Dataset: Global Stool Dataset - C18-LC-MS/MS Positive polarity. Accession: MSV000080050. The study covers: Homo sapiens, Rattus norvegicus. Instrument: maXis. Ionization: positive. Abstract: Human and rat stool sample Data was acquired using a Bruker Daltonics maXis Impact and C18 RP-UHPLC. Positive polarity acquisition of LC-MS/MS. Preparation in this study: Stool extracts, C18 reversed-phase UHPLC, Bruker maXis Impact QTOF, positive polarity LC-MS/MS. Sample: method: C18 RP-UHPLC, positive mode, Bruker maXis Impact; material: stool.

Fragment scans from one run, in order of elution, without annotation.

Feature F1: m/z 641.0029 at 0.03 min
Big peaks, over 40%: 602.0209
Mid-size peaks, 10 to 40%: 225.9375 306.9805 332.4100 393.8827 395.9490 450.8488 453.4021 455.9882 463.8289 464.9171 523.3157 537.8231 600.7957 603.0324 604.0114 604.9695 622.0195

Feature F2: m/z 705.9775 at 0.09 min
Big peaks, over 40%: 602.0204 644.0170 705.9796
Mid-size peaks, 10 to 40%: 84.9591 357.2035 371.8242 536.3349 540.0071 553.6932 557.5453 582.0179 582.1134 603.0192 622.0270 637.9872 645.0069 651.3827 685.9972

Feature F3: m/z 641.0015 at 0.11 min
Big peaks, over 40%: 602.0212
Mid-size peaks, 10 to 40%: 140.9175 175.0346 248.9849 334.4066 387.7670 414.9620 455.9916 475.9883 499.8840 520.0053 522.9882 530.2286 531.4196 553.1647 562.0049 582.0130 603.0269

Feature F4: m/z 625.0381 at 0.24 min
Big peaks, over 40%: 622.0281
Mid-size peaks, 10 to 40%: 540.0042 623.0311
Small peaks, up to 10%: 269.9361 289.9412 331.9539 351.9593 353.9493 393.9698 413.9771 415.9725 455.9870 457.9825 475.9928 477.9877 541.0060 558.0164 559.0180

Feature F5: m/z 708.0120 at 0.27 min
Big peaks, over 40%: 602.0254 708.0131
Mid-size peaks, 10 to 40%: 90.0931 334.0687 338.9961 394.0249 479.0626 493.9720 503.9419 511.0721 540.0071 562.0128 582.0200 622.0251 664.0704 669.9932 687.9896 705.9786

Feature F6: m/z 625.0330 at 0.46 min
Big peaks, over 40%: 622.0281
Mid-size peaks, 10 to 40%: 540.0043 623.0309
Small peaks, up to 10%: 269.9367 289.9438 331.9522 351.9601 373.9620 393.9706 413.9765 415.9706 455.9855 475.9921 477.9890 478.9872 541.0078 558.0159 559.0181

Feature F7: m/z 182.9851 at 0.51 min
Big peaks, over 40%: 97.9685
Mid-size peaks, 10 to 40%: 70.9452 84.9435 91.0126 91.0564 98.9604 99.9392 107.0495 110.0213 113.9632 114.9580 116.9726 126.9707 128.9381 128.9671 136.0765 142.0503 159.9691

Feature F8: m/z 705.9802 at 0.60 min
Big peaks, over 40%: 602.0172 644.0073 705.9782
Mid-size peaks, 10 to 40%: 87.9621 273.0365 308.0161 349.9624 507.4919 518.0128 527.2985 538.0206 567.1398 582.0082 583.0164 603.0236 622.0318 622.0920 685.9670

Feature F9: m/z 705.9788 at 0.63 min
Big peaks, over 40%: 602.0235 677.9996 705.9813
Mid-size peaks, 10 to 40%: 84.9618 123.0460 400.9415 483.4458 519.9894 533.0021 573.9591 582.0069 589.4131 622.0319 636.3948 644.0041 665.9748 683.0043 685.9598

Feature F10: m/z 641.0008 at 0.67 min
Big peaks, over 40%: 602.0212
Mid-size peaks, 10 to 40%: 163.0021 277.9334 331.9660 339.1571 364.9178 368.8936 376.8634 429.3912 456.0167 461.0203 466.2945 499.0045 511.2565 517.9917 531.9700 540.0094 603.0319

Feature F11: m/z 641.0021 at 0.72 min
Big peaks, over 40%: 602.0206
Mid-size peaks, 10 to 40%: 136.0815 245.9887 277.0955 332.9359 376.3773 394.0762 414.9676 428.3866 457.3309 478.0145 492.5282 525.8477 562.0091 568.3904 582.0173 603.0353 637.9943

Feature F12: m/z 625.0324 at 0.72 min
Big peaks, over 40%: 622.0283
Mid-size peaks, 10 to 40%: 540.0045 623.0313
Small peaks, up to 10%: 287.9466 289.9423 331.9536 351.9582 393.9700 395.9649 413.9755 415.9719 455.9862 475.9933 477.9874 478.9887 541.0087 558.0151 559.0174

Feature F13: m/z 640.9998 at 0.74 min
Big peaks, over 40%: 602.0243 622.0169
Mid-size peaks, 10 to 40%: 308.8821 320.0223 324.9457 342.9574 364.0094 392.3063 455.9800 466.9302 471.5642 495.9095 501.9936 531.2184 546.8892 551.7913 603.0268 619.9716

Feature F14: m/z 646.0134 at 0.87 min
Big peaks, over 40%: 644.0082
Mid-size peaks, 10 to 40%: 646.0206
Small peaks, up to 10%: 299.9846 332.0912 341.2326 364.8623 366.8839 393.9697 442.8765 445.4113 451.8542 480.7699 488.8025 497.6819 505.6840 511.9850 552.3189 570.3354

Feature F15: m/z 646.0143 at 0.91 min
Big peaks, over 40%: 644.0096
Mid-size peaks, 10 to 40%: 311.1854 493.1637
Small peaks, up to 10%: 323.2168 353.9574 369.8525 423.1029 423.7779 489.1101 490.9277 540.9400 556.7243 560.0034 585.9188 602.0360 604.2413 628.1960 646.0177

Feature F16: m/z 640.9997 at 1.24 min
Big peaks, over 40%: 602.0217
Mid-size peaks, 10 to 40%: 123.9917 186.0122 289.0768 305.1095 331.2187 397.9535 462.5498 467.4243 478.4623 529.2772 538.0155 539.1567 563.9763 578.7656 582.0076 603.0140 637.9695

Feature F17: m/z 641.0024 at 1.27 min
Big peaks, over 40%: 602.0182
Mid-size peaks, 10 to 40%: 107.0306 267.1584 308.0007 313.2018 331.2127 377.1374 393.9577 464.0132 481.2451 538.9580 539.3874 559.8011 576.7917 582.0174 583.8945 603.0216 637.9825

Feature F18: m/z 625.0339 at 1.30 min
Big peaks, over 40%: 622.0283
Mid-size peaks, 10 to 40%: 540.0047 623.0305
Small peaks, up to 10%: 125.9913 289.9424 290.9263 331.9529 351.9605 393.9703 413.9766 415.9697 455.9866 457.9819 475.9913 477.9884 478.9905 541.0076 558.0151

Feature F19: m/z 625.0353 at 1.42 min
Big peaks, over 40%: 622.0285
Mid-size peaks, 10 to 40%: 540.0045 623.0305
Small peaks, up to 10%: 247.9308 289.9428 291.9379 331.9531 351.9582 393.9690 413.9750 415.9707 455.9868 457.9803 475.9932 477.9884 541.0076 558.0128 559.0204

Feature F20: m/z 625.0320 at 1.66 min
Big peaks, over 40%: 622.0284
Mid-size peaks, 10 to 40%: 540.0053 623.0308
Small peaks, up to 10%: 289.9427 291.9371 329.9551 331.9547 351.9602 393.9691 413.9754 415.9707 455.9856 457.9836 475.9930 477.9884 478.9857 541.0088 558.0139

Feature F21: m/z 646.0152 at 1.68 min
Big peaks, over 40%: 644.0103
Mid-size peaks, 10 to 40%: 277.9532
Small peaks, up to 10%: 146.0855 193.9449 208.0530 225.9943 228.8727 330.9255 424.3715 474.8854 501.5924 543.7921 544.9517 546.1591 573.7351 582.0272 584.8797 609.0253

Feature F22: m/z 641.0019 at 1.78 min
Big peaks, over 40%: 602.0193
Mid-size peaks, 10 to 40%: 308.9483 322.9488 404.3404 445.9821 456.9142 506.9185 518.0107 522.0067 539.9993 554.8073 562.0170 582.0117 599.9092 602.0861 603.0312 605.0331 622.0263

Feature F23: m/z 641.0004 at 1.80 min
Big peaks, over 40%: 602.0238
Mid-size peaks, 10 to 40%: 246.9281 334.9267 457.9985 482.9562 497.0521 499.0132 518.0090 540.0524 563.0043 582.0167 603.0245 604.0310 617.9729 622.0342 637.9708
Small peaks, up to 10%: 395.9055 427.9092

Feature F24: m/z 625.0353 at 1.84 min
Big peaks, over 40%: 622.0283
Mid-size peaks, 10 to 40%: 540.0046 623.0308
Small peaks, up to 10%: 269.9373 289.9434 331.9535 351.9607 353.9549 393.9703 413.9756 415.9717 455.9856 457.9829 475.9930 477.9887 478.9879 541.0083 558.0138

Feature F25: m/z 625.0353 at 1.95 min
Big peaks, over 40%: 622.0283
Mid-size peaks, 10 to 40%: 540.0051 623.0307
Small peaks, up to 10%: 287.9475 289.9423 290.9269 331.9534 351.9596 353.9541 393.9698 413.9756 415.9720 455.9863 457.9817 475.9934 477.9886 541.0068 558.0146

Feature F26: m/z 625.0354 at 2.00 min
Big peaks, over 40%: 622.0283
Mid-size peaks, 10 to 40%: 540.0050 623.0305
Small peaks, up to 10%: 125.9913 269.9362 289.9435 290.9270 331.9535 351.9603 393.9692 413.9748 415.9710 455.9869 475.9913 477.9865 478.9872 541.0089 558.0157

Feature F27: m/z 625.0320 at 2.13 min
Big peaks, over 40%: 622.0288
Mid-size peaks, 10 to 40%: 540.0046 623.0316
Small peaks, up to 10%: 245.9370 289.9434 331.9540 351.9583 393.9700 413.9746 415.9707 455.9860 457.9810 475.9923 477.9883 478.9886 541.0083 558.0140 559.0200

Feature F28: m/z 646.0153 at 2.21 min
Big peaks, over 40%: 644.0096
Mid-size peaks, 10 to 40%: 217.9438 568.7552
Small peaks, up to 10%: 159.0212 257.0775 290.9253 351.9511 413.8463 418.4617 440.3486 442.3994 449.9501 452.9154 498.8799 533.9847 549.9896 603.0151 622.0151

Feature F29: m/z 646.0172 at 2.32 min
Big peaks, over 40%: 644.0087
Mid-size peaks, 10 to 40%: 358.9832 602.0193
Small peaks, up to 10%: 209.0091 210.9595 296.1984 325.9641 411.1088 415.1457 457.9986 480.9050 501.4189 531.7819 537.2563 547.0237 622.0353 644.3338 646.0101

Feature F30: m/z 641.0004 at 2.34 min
Big peaks, over 40%: 602.0176
Mid-size peaks, 10 to 40%: 113.0004 268.9326 274.9781 281.9483 336.9419 351.9624 352.0071 359.1112 443.8679 455.9844 487.8446 499.9241 501.2719 551.2446 571.7178 582.0158 603.0148

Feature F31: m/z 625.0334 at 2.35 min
Big peaks, over 40%: 622.0281
Mid-size peaks, 10 to 40%: 540.0045 623.0308
Small peaks, up to 10%: 269.9355 289.9429 290.9273 331.9529 351.9591 393.9688 411.9783 413.9773 415.9719 455.9872 475.9934 477.9876 478.9860 541.0051 558.0161

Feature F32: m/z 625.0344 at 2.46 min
Big peaks, over 40%: 622.0281
Mid-size peaks, 10 to 40%: 540.0056 623.0309
Small peaks, up to 10%: 269.9357 289.9406 329.9568 331.9522 351.9592 393.9703 413.9747 415.9713 455.9855 475.9923 477.9873 478.9885 541.0062 558.0166 559.0154

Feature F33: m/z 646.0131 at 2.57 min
Big peaks, over 40%: 644.0108
Mid-size peaks, 10 to 40%: 107.0492 379.3999 432.9502 460.2996 496.0648 522.6253 622.0368
Small peaks, up to 10%: 135.0838 156.9323 368.8442 369.0085 398.8467 420.8449 447.9455 509.9541 582.0307 602.0252

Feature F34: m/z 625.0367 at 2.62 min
Big peaks, over 40%: 622.0284
Mid-size peaks, 10 to 40%: 540.0051 623.0304
Small peaks, up to 10%: 247.9332 289.9438 329.9584 331.9528 351.9596 373.9646 393.9704 413.9743 415.9745 455.9855 475.9910 477.9885 478.9911 541.0090 558.0138

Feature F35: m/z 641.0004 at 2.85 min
Big peaks, over 40%: 602.0187
Mid-size peaks, 10 to 40%: 244.1338 403.9569 518.0020 538.0103 562.0178 603.0401
Small peaks, up to 10%: 164.9957 196.1023 248.9850 257.0936 351.0344 382.9551 393.9631 540.0007 541.9487 543.0323 582.0154

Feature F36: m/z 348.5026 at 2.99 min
Big peaks, over 40%: 91.0544 126.0592 139.0921 143.0924 152.0102 155.1144 156.0990 157.0747 158.0125 167.0708 194.1251 199.0534 200.0083 226.0393 263.1023 271.9207 301.2256 307.6674

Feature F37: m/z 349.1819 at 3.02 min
Big peaks, over 40%: 349.1822
Mid-size peaks, 10 to 40%: 134.9428 157.0772 168.9623 184.1137 224.9347 228.1245 253.1275 262.8863 267.1650
Small peaks, up to 10%: 84.9600 172.9718 193.0021 253.0516 254.1470 295.1969 312.8959 347.1667

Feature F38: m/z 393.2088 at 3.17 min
Big peaks, over 40%: 393.2094
Mid-size peaks, 10 to 40%: 115.0896 149.0271 183.1163 272.8641 297.9943
Small peaks, up to 10%: 99.9944 143.1163 177.0765 209.9763 216.0837 233.0727 250.9685 258.1563 266.0386 303.1869 328.0006 347.1786

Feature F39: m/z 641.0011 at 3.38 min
Big peaks, over 40%: 602.0181
Mid-size peaks, 10 to 40%: 200.1404 299.9915 333.9997 406.8230 458.2370 484.8589 520.0011 522.9658 530.2152 540.0015 582.0209 603.0288 604.0240 617.9719 619.9494 622.0226 623.0295

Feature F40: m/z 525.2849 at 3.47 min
Big peaks, over 40%: 525.2861
Mid-size peaks, 10 to 40%: 119.0888 169.0295 188.9277 213.0873
Small peaks, up to 10%: 145.0182 145.1068 200.1432 201.1319 258.1147 264.1449 268.1375 325.9750 345.9353 355.0727 409.0798 419.0153 424.2857

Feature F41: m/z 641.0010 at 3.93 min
Big peaks, over 40%: 602.0190
Mid-size peaks, 10 to 40%: 170.0624 180.1065 254.9273 330.1883 438.9273 477.9888 478.3797 518.0096 518.9996 536.2431 540.0052 562.1699 582.0157 603.0233 622.0338 637.9697 638.3324

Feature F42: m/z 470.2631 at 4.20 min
Big peaks, over 40%: 345.1802 470.2650
Mid-size peaks, 10 to 40%: 83.0847 127.0096 166.0865 180.1044 254.1026 285.1564 303.1764 313.2108 321.1793 341.2343 344.1692 346.1841 347.1721 355.1326 396.7966 429.2060

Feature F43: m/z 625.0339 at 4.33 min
Big peaks, over 40%: 622.0285
Mid-size peaks, 10 to 40%: 540.0056 623.0312
Small peaks, up to 10%: 125.9923 287.9469 289.9444 291.9373 331.9531 333.9495 351.9604 393.9691 413.9743 415.9713 455.9855 475.9925 477.9889 541.0076 558.0142

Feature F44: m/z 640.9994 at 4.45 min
Big peaks, over 40%: 602.0208
Mid-size peaks, 10 to 40%: 107.0861 125.1011 229.0773 307.1200 326.0359 403.0382 418.4209 460.7260 472.2291 474.4697 479.2454 488.4640 489.9767 538.0262 603.0309 622.0283 637.9790

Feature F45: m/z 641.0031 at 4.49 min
Big peaks, over 40%: 602.0200
Mid-size peaks, 10 to 40%: 205.0528 234.1268 347.1547 355.9872 442.1152 455.9860 475.4966 484.8804 495.2011 503.2324 510.8069 540.0050 543.1015 564.6755 603.0225 603.9926 623.0263

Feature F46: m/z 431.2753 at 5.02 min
Big peaks, over 40%: 431.2740
Mid-size peaks, 10 to 40%: 95.0897 97.9945 133.1002 135.1146 145.0996 147.1244 149.1338 159.1165 161.1350 165.0671 167.1041 175.1494 253.1906 337.2529 346.0199 356.0660 429.2529

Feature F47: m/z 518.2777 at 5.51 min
Big peaks, over 40%: 413.2365 431.2453 432.2525 449.2561 467.2656
Mid-size peaks, 10 to 40%: 107.0471 141.0252 381.0588 395.2232 411.2183 414.2368 426.1921 429.2322 447.2388 448.2441 450.2611 468.2686 485.2899

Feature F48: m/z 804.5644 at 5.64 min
Big peaks, over 40%: 357.2777 415.2794 449.2550
Mid-size peaks, 10 to 40%: 221.1518 358.2823 413.2644 416.2840 431.2457 450.2601 787.5118
Small peaks, up to 10%: 161.1334 215.1765 355.2598 357.3451 414.2662 432.2425 788.5200 789.5197

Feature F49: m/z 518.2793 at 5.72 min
Big peaks, over 40%: 413.2353 431.2448 449.2578 467.2643
Mid-size peaks, 10 to 40%: 177.1664 178.9306 395.1268 396.2221 414.2391 429.2315 432.2491 447.2375 450.2597 465.2506 466.2534 477.2484 495.2589 516.3218

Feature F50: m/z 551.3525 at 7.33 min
Big peaks, over 40%: 551.3542
Small peaks, up to 10%: 87.0231 115.9594 128.9530 156.0842 172.1008 185.0754 197.0391 215.0947 225.0519 255.0767 267.1782 269.2262 306.1456 432.8179 466.2477 531.4984 545.8718

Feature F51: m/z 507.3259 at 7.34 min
Big peaks, over 40%: 507.3277
Mid-size peaks, 10 to 40%: 95.0898 274.9323 333.0633 349.1525 381.1895 421.2155
Small peaks, up to 10%: 111.0415 142.0600 179.1117 189.0153 233.0001 243.1286 259.1175 331.0562 351.8249 424.9375 495.7992

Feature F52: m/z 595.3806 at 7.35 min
Big peaks, over 40%: 595.3802
Mid-size peaks, 10 to 40%: 193.9978 224.0502 279.9459 294.9444 301.1407 353.0715 368.7451 407.9630 488.1176 495.1708
Small peaks, up to 10%: 273.0860 284.1496 317.0526 357.0500 402.1252 507.5058 557.2740

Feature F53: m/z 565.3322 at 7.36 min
Big peaks, over 40%: 565.3344
Mid-size peaks, 10 to 40%: 507.3280 508.3402
Small peaks, up to 10%: 96.9895 101.0609 105.0734 163.0378 172.0958 193.0162 195.9522 252.9063 313.9626 339.1026 346.2386 372.1507 453.8305 562.3998 563.3732

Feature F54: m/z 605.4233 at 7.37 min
Big peaks, over 40%: 605.4216
Small peaks, up to 10%: 129.1021 163.0962 191.0956 226.0455 244.0812 297.9876 303.1820 307.0786 350.7294 364.9030 387.9438 397.8984 408.1759 413.9602 434.1467 440.2989 511.2885

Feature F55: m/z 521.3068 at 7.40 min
Big peaks, over 40%: 521.3052
Mid-size peaks, 10 to 40%: 110.0986 171.0752 216.1077 271.1511 308.9698 353.1799 369.0391 411.2907 463.3040 464.3160 518.3609
Small peaks, up to 10%: 134.0598 172.0987 237.0048 240.0908 359.8090 401.2266

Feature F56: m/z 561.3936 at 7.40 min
Big peaks, over 40%: 561.3939
Mid-size peaks, 10 to 40%: 103.0352
Small peaks, up to 10%: 155.0675 158.9640 200.1237 202.9574 211.1042 291.1699 311.2419 326.9021 359.0853 376.9178 382.7493 440.9294 441.1902 472.1346 473.2741 477.3545

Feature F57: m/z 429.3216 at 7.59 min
Big peaks, over 40%: 429.3175
Mid-size peaks, 10 to 40%: 172.0978 311.2923
Small peaks, up to 10%: 128.9553 139.1087 151.0754 164.9218 178.9736 204.8823 206.9364 220.8743 226.9581 274.9752 282.9344 290.0684 315.1792 343.2097 385.3129

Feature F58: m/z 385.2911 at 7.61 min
Big peaks, over 40%: 385.2900
Mid-size peaks, 10 to 40%: 79.0538 87.0472 158.9241 162.0746 165.1006 178.0225 218.0939 286.1069 324.3207 335.2149 373.9633
Small peaks, up to 10%: 175.0323 177.0318 208.9663 228.9754 238.8910 321.1191

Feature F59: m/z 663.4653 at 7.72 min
Big peaks, over 40%: 663.4652
Small peaks, up to 10%: 107.9666 118.9937 157.1018 159.0441 172.0898 181.1343 182.0908 214.1715 272.9879 275.1150 424.9172 457.1616 460.8588 480.5048 534.3487 539.0605 539.6423

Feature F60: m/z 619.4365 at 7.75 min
Big peaks, over 40%: 477.9885 540.0048
Mid-size peaks, 10 to 40%: 331.9548 351.9583 393.9703 413.9756 415.9710 455.9868 475.9913 558.0163 619.4389
Small peaks, up to 10%: 269.9364 289.9433 291.9399 329.9574 353.9578 457.9808 541.0111

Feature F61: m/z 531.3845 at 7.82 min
Big peaks, over 40%: 531.3842
Small peaks, up to 10%: 97.9926 172.1065 172.9971 222.8881 227.0779 229.8697 238.8510 253.1117 269.0468 292.9231 296.9280 306.0378 378.8657 379.9772 430.2078 480.2127 511.7917

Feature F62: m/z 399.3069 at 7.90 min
Big peaks, over 40%: 399.3077
Mid-size peaks, 10 to 40%: 115.9647 116.9726 245.1520 247.9344
Small peaks, up to 10%: 76.9380 109.1066 116.0001 126.9672 127.9863 133.0584 138.9493 149.1316 211.0320 271.9341 303.2302 306.9826 315.9915

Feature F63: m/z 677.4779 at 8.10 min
Big peaks, over 40%: 677.4785
Mid-size peaks, 10 to 40%: 373.0140 385.7813
Small peaks, up to 10%: 175.1322 201.1600 213.9677 254.1039 266.9215 309.1619 311.0981 312.8539 320.2644 348.8664 390.9688 434.6852 450.1194 491.9596 561.9630

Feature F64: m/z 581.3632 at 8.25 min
Big peaks, over 40%: 180.0998 581.3626
Mid-size peaks, 10 to 40%: 113.0851 142.9762 149.0273 181.1423 222.8793 295.9196 298.2898 314.9534 360.8243 361.9733 369.2188 414.9358 415.1869 418.7269 453.3284 513.3407

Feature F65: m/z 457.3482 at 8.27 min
Big peaks, over 40%: 457.3481
Mid-size peaks, 10 to 40%: 261.1250
Small peaks, up to 10%: 91.0564 107.0842 133.9908 147.1160 162.9744 177.1666 199.0003 208.8570 212.9225 214.9781 220.1038 237.0630 248.8786 289.0805 312.0952 312.8786

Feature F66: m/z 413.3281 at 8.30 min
Big peaks, over 40%: 133.1016 135.1161 145.1141 167.0864 171.0881 184.9793 202.0576 215.1452 215.1909 230.1651 257.2021 263.8446 271.1084 289.2494 294.2856 329.1524 377.3217 397.3511

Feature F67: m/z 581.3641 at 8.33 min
Big peaks, over 40%: 581.3644
Mid-size peaks, 10 to 40%: 295.2037 390.1750
Small peaks, up to 10%: 155.0377 156.9509 156.9697 162.0568 172.0975 181.9753 182.9448 184.8900 204.0691 211.0925 279.8925 287.2006 341.1924 358.1928 469.6838

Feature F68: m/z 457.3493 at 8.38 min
Big peaks, over 40%: 457.3503
Mid-size peaks, 10 to 40%: 137.0131 165.0903 191.1046 337.1721 386.3553 455.1812
Small peaks, up to 10%: 99.9825 137.0923 148.9786 151.9416 163.1113 173.8715 177.0924 177.1268 265.1088 317.2118 353.0641

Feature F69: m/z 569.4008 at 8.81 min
Big peaks, over 40%: 569.3989
Small peaks, up to 10%: 153.0293 181.0433 184.8911 270.9514 282.1023 282.2860 283.2856 284.8404 298.3415 302.1168 327.2077 342.0820 346.7827 389.2568 490.0055 562.6986 567.4578

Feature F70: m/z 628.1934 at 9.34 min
Big peaks, over 40%: 223.0627 285.0086 299.0595 355.0684
Mid-size peaks, 10 to 40%: 225.0455 266.9980 268.9775 281.0511 284.8136 286.0105 297.0825 300.0602 356.0692 357.0706 359.0274 360.0233 371.0976 372.1039

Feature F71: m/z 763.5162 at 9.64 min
Big peaks, over 40%: 101.0722
Mid-size peaks, 10 to 40%: 99.0941 100.0503 168.0388 215.8948 269.1321 530.8441 551.3781
Small peaks, up to 10%: 83.0886 86.0928 132.9872 194.0551 203.0711 272.1018 341.0904 343.7761 357.1408 370.7834

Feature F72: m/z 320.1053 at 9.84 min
Big peaks, over 40%: 252.1169
Mid-size peaks, 10 to 40%: 134.1042 162.0988 165.1047 168.0814 176.1443 177.1437 186.1010 189.0827 196.0877 219.1601 236.8880 237.1209 241.1139 253.1235 254.1129 280.1166 318.1232

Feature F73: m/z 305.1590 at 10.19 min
Big peaks, over 40%: 305.1582
Mid-size peaks, 10 to 40%: 121.0879 137.0890 161.1183 234.8937 244.1861
Small peaks, up to 10%: 92.9125 113.0629 124.0904 125.0824 162.0359 176.0903 182.1086 187.0935 224.0999 238.1071 265.0985 303.1445

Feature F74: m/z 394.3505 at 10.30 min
Big peaks, over 40%: 394.3504
Mid-size peaks, 10 to 40%: 134.0969
Small peaks, up to 10%: 106.0632 121.0310 123.9644 124.0840 135.1026 145.0774 148.0765 149.0255 169.0444 172.1006 225.0805 250.1595 322.2629 323.2629 350.2047 392.2381
